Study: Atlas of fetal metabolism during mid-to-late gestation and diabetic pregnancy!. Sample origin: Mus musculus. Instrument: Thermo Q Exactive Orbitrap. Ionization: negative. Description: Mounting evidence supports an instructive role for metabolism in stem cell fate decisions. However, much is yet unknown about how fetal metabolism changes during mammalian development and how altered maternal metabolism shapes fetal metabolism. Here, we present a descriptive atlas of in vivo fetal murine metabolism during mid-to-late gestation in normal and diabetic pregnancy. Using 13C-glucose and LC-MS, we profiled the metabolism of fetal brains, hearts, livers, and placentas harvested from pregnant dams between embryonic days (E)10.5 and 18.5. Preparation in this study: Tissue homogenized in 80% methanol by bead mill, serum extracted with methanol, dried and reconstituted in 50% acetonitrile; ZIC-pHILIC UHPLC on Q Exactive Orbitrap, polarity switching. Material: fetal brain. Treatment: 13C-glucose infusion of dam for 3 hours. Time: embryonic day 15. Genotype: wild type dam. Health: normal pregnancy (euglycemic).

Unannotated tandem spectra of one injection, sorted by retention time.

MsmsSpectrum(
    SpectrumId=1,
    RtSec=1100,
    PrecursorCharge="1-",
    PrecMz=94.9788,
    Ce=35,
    mz=[76.968,94.979],
    intensity=[100,82]
)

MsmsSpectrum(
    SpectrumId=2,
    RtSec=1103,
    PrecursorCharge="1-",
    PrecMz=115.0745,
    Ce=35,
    mz=[59.012,68.994,71.012,71.049,74.992,98.024,115.075],
    intensity=[8,22,97,21,12,7,100]
)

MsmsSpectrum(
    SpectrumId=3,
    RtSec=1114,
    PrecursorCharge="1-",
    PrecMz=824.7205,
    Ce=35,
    mz=[132.159,314.085,348.679,380.899,433.342,625.960],
    intensity=[86,88,97,99,96,100]
)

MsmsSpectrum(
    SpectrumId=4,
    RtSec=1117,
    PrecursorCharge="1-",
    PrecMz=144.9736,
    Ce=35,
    mz=[56.994,60.991,99.041,100.984],
    intensity=[100,14,4,19]
)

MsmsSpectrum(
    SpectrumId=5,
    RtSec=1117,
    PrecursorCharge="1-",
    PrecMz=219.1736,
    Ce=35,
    mz=[60.991,219.174],
    intensity=[1,100]
)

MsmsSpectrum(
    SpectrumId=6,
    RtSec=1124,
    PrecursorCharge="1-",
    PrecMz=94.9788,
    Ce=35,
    mz=[76.968,94.979],
    intensity=[100,77]
)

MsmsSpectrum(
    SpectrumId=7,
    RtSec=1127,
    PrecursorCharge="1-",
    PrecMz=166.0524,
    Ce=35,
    mz=[56.994,60.991,68.994,79.956,80.963,122.966,140.976,166.052],
    intensity=[2,7,18,36,3,26,14,100]
)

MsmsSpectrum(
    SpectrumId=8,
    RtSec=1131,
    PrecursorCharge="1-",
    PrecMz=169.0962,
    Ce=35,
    mz=[59.940,71.012,125.096,142.122,149.815,169.096],
    intensity=[6,10,19,14,7,100]
)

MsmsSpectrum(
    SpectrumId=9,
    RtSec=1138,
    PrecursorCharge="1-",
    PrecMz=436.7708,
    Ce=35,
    mz=[236.859],
    intensity=[100]
)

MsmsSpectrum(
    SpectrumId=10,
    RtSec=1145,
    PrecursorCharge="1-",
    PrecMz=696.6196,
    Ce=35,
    mz=[105.139,143.066,220.885,358.797,577.008],
    intensity=[18,19,42,100,18]
)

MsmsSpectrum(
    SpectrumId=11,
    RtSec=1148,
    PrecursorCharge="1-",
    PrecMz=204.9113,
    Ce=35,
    mz=[56.994,59.984,72.968,99.041,114.963,120.970,204.912],
    intensity=[90,21,11,4,21,7,100]
)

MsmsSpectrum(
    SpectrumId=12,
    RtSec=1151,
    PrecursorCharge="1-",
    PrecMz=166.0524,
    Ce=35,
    mz=[60.991,68.994,79.956,80.963,122.966,140.976,166.052],
    intensity=[2,18,35,3,4,3,100]
)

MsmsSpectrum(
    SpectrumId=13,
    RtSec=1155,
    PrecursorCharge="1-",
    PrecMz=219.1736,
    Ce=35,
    mz=[60.991,156.912,219.174],
    intensity=[4,1,100]
)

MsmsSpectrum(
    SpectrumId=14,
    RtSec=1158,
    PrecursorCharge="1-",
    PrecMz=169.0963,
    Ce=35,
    mz=[53.957,125.095,125.106,142.121,145.085,169.096],
    intensity=[6,24,10,18,8,100]
)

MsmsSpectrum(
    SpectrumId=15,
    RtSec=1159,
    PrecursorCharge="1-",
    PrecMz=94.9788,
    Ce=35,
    mz=[76.968,94.979],
    intensity=[100,81]
)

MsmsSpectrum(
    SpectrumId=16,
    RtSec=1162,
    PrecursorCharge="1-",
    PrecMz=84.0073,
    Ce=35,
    mz=[50.178,51.506,56.738,60.604,64.946],
    intensity=[100,100,97,98,99]
)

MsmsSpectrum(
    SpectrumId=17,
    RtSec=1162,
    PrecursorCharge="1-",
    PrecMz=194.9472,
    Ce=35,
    mz=[92.910,94.991,117.007],
    intensity=[6,100,5]
)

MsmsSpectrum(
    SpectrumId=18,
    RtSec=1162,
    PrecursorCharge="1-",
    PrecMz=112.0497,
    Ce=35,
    mz=[68.994,82.502,91.505,101.722,110.434,112.050],
    intensity=[46,6,5,6,6,100]
)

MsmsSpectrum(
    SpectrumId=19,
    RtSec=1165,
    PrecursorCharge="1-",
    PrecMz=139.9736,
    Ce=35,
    mz=[53.032,53.926,60.991,72.968,74.992,78.957,95.984,99.002],
    intensity=[6,5,62,18,20,10,100,6]
)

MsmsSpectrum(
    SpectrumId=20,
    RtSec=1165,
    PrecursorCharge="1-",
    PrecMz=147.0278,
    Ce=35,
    mz=[64.980,72.986,120.064,136.003,145.072,147.028],
    intensity=[42,49,60,47,54,100]
)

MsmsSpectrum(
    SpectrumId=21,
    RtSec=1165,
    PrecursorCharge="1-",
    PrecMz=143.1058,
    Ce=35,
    mz=[78.998,99.924,143.106],
    intensity=[4,5,100]
)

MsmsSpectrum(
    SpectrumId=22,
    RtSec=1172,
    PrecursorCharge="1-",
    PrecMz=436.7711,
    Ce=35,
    mz=[236.859],
    intensity=[100]
)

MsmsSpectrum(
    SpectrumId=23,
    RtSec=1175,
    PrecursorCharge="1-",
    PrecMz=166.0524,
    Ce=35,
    mz=[68.994,79.956,80.963,166.052],
    intensity=[14,36,3,100]
)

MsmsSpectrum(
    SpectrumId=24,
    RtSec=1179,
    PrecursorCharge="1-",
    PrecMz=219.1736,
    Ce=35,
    mz=[60.992,219.174],
    intensity=[1,100]
)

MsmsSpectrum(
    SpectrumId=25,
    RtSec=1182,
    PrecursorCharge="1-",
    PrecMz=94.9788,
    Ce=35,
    mz=[76.968,94.979],
    intensity=[100,85]
)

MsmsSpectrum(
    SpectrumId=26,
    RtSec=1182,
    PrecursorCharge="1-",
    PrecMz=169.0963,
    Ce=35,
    mz=[71.012,125.095,169.096],
    intensity=[5,17,100]
)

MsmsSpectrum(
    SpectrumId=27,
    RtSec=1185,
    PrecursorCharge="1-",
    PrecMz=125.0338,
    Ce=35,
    mz=[56.811,67.536],
    intensity=[95,100]
)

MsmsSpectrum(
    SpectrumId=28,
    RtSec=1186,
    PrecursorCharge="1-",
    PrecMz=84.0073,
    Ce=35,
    mz=[59.693,64.228,64.812,78.933],
    intensity=[85,85,100,89]
)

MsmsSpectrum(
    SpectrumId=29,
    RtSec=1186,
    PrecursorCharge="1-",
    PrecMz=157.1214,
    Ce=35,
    mz=[56.994,74.992,75.993,83.064,90.970,102.054,105.119,108.904,113.059,157.122],
    intensity=[3,53,7,2,11,3,2,2,5,100]
)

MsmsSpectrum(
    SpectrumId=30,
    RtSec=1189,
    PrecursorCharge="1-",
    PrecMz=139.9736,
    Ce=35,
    mz=[60.991,74.992,78.957,95.984,113.941],
    intensity=[68,46,50,100,21]
)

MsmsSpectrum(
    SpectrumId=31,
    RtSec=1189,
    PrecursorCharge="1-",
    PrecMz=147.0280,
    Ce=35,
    mz=[85.028,87.007,112.991,147.027],
    intensity=[70,64,68,100]
)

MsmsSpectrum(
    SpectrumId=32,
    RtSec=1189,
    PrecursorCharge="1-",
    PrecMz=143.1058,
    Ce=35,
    mz=[78.998,99.924,143.106],
    intensity=[6,9,100]
)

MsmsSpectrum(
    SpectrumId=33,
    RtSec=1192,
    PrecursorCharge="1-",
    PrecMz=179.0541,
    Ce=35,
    mz=[51.931,78.957,87.007,90.922,94.991,101.998,108.932,121.118,179.054],
    intensity=[33,70,42,70,100,36,87,39,90]
)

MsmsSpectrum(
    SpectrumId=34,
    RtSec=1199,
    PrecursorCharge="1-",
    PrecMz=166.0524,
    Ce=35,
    mz=[68.994,79.956,80.963,122.965,166.052],
    intensity=[10,36,3,2,100]
)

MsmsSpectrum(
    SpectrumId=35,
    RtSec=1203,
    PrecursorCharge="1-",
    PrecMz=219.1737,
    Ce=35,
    mz=[94.991,219.174],
    intensity=[1,100]
)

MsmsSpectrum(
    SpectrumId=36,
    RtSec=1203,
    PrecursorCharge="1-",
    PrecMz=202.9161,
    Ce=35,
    mz=[56.994,59.984,72.968,99.041,114.963,120.970],
    intensity=[100,17,9,5,21,5]
)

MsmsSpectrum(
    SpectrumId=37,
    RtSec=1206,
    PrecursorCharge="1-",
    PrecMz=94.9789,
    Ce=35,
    mz=[76.968,94.979],
    intensity=[100,82]
)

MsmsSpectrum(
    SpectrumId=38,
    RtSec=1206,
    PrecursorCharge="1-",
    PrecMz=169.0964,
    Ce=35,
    mz=[71.012,125.095,142.122,169.096],
    intensity=[7,12,8,100]
)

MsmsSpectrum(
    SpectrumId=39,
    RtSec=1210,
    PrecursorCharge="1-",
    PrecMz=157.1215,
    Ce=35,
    mz=[74.992,75.993,78.957,90.970,113.059,157.122],
    intensity=[47,7,4,80,4,100]
)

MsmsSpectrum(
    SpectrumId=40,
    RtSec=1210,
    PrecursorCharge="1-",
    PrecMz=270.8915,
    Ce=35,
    mz=[89.003,140.030,166.053,200.879,252.880,254.958,270.891],
    intensity=[6,7,8,7,27,7,100]
)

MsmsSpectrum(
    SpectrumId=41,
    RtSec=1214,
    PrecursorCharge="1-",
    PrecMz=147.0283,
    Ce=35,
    mz=[50.055,54.026,85.028,87.007,95.890,98.952,147.027],
    intensity=[46,54,63,63,52,59,100]
)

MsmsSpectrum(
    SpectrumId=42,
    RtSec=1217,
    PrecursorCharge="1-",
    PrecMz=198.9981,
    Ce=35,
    mz=[58.992,60.992,68.994,78.958,128.995,146.985,154.958],
    intensity=[20,5,27,5,100,14,13]
)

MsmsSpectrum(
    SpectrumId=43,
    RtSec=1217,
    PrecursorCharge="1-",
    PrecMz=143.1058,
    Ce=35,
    mz=[76.990,78.998,95.958,99.924,108.931,109.868,143.106],
    intensity=[21,7,3,10,3,3,100]
)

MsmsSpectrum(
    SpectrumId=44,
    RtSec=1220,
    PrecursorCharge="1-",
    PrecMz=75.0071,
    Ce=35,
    mz=[56.679,58.441,72.991,75.007],
    intensity=[2,2,3,100]
)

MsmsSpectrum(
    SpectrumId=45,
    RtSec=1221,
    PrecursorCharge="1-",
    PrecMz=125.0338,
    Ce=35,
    mz=[59.954,73.880,85.939,125.034],
    intensity=[51,47,43,100]
)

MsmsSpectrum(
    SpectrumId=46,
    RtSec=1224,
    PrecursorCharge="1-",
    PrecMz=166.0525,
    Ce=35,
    mz=[60.991,68.994,79.956,80.963,122.966,140.976,166.052],
    intensity=[2,11,37,3,5,3,100]
)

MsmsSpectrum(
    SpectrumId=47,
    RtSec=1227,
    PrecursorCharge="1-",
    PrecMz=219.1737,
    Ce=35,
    mz=[78.957,219.174],
    intensity=[1,100]
)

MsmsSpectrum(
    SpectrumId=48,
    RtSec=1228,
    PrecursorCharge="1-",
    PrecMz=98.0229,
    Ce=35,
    mz=[60.778,74.587,84.135,89.036,98.023],
    intensity=[4,4,4,4,100]
)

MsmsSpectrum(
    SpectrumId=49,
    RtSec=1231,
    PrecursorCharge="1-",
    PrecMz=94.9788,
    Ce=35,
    mz=[76.968,94.979],
    intensity=[100,84]
)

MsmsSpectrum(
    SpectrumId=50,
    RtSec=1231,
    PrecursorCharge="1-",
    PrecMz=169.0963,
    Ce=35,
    mz=[59.028,71.012,94.991,125.095,142.121,169.096],
    intensity=[7,8,10,20,6,100]
)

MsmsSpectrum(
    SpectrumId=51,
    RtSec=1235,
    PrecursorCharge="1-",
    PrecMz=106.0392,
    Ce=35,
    mz=[87.923,103.918,106.039],
    intensity=[29,34,100]
)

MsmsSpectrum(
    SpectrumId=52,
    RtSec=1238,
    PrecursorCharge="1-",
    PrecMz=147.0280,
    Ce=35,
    mz=[66.139,81.389,86.895,90.577,90.723,91.243,93.390,94.792,112.312,147.028],
    intensity=[56,47,47,54,49,56,54,52,52,100]
)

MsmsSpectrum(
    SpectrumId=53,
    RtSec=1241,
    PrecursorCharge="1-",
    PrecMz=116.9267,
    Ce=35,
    mz=[59.012,60.991,72.968,73.028,74.992,99.924,116.927],
    intensity=[4,100,40,28,6,19,90]
)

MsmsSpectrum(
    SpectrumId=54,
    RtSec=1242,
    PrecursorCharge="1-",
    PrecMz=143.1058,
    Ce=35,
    mz=[76.990,78.998,99.043,99.924,143.106],
    intensity=[32,5,7,14,100]
)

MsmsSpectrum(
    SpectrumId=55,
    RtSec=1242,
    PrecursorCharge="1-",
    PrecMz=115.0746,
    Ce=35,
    mz=[59.012,68.994,71.012,71.049,74.992,115.075],
    intensity=[10,18,100,15,26,96]
)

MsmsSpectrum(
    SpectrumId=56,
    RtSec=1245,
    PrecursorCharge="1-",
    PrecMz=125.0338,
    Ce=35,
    mz=[54.970,65.327,73.922,78.263,79.698,84.772,85.722,92.155],
    intensity=[97,85,96,89,92,86,90,100]
)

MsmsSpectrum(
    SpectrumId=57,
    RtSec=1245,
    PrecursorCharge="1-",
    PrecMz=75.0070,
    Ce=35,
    mz=[52.760,75.007],
    intensity=[2,100]
)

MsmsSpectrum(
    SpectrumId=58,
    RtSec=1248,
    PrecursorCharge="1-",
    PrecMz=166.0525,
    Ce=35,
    mz=[60.991,68.994,79.956,80.963,122.966,140.976,166.052],
    intensity=[2,9,38,3,5,2,100]
)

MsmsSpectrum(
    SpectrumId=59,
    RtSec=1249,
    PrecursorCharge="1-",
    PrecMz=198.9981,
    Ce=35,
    mz=[58.992,68.994,78.957,128.995,146.986,154.958],
    intensity=[20,28,4,100,13,14]
)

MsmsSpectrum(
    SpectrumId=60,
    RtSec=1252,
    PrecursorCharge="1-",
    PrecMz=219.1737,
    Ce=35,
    mz=[78.957,219.174],
    intensity=[1,100]
)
